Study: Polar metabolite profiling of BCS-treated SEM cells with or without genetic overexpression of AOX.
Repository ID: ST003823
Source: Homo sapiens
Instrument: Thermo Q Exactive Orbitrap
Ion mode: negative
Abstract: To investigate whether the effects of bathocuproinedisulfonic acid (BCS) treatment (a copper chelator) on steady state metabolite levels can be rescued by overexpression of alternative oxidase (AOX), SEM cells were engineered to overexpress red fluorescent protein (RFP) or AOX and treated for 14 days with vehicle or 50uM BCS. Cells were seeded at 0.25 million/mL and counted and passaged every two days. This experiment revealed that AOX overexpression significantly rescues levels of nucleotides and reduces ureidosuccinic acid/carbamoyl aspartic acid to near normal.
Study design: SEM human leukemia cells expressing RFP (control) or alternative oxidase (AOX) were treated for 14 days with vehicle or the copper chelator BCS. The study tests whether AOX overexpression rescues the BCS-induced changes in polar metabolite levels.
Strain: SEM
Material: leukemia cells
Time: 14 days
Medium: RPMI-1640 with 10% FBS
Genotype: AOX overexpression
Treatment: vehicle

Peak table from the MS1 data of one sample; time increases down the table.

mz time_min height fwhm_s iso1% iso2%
187.098 2.36 1.8e5 38 - -
133.041 2.36 1.8e5 4 - -
107.061 2.36 1.7e5 7 - -
136.053 2.36 1.7e5 6 - -
122.025 2.36 1.5e5 18 - -
464.302 2.36 1.4e5 3 - -
167.046 2.36 1.4e5 6 - -
142.986 2.36 1.4e5 6 - -
526.165 2.36 1.4e5 3 - -
159.103 2.36 1.4e5 28 - -
232.024 2.36 1.3e5 9 - -
646.987 2.36 1.2e5 12 - -
515.981 2.36 1.2e5 4 24 -
219.023 2.36 1.2e5 7 - -
435.032 2.36 1.1e5 6 37 -
243.160 2.36 1.0e5 6 - -
419.003 2.36 8.8e4 4 - -
362.994 2.36 8.2e4 4 - -
112.040 2.36 8.1e4 13 - -
229.023 2.36 7.6e4 5 - -
466.987 2.36 7.4e4 9 - -
364.991 2.36 7.1e4 4 - -
334.050 2.36 6.7e4 3 - -
244.155 2.36 6.5e4 4 - -
185.987 2.36 6.2e4 7 - -
86.025 2.36 6.2e4 27 - -
434.996 2.36 6.2e4 6 - -
141.056 2.36 5.9e4 9 - -
227.092 2.36 5.8e4 6 - -
522.237 2.36 5.6e4 6 - -
257.176 2.36 5.2e4 6 - -
549.949 2.38 1.5e5 6 27 -
497.092 2.38 1.0e5 3 - -
514.672 2.38 5.5e4 6 - -
185.082 2.38 2.0e5 86 - -
168.012 2.38 1.7e5 53 - -
429.022 2.38 1.4e5 5 12 -
259.033 2.38 1.2e5 6 - -
385.034 2.38 9.3e4 6 - -
339.156 2.38 8.5e4 6 - -
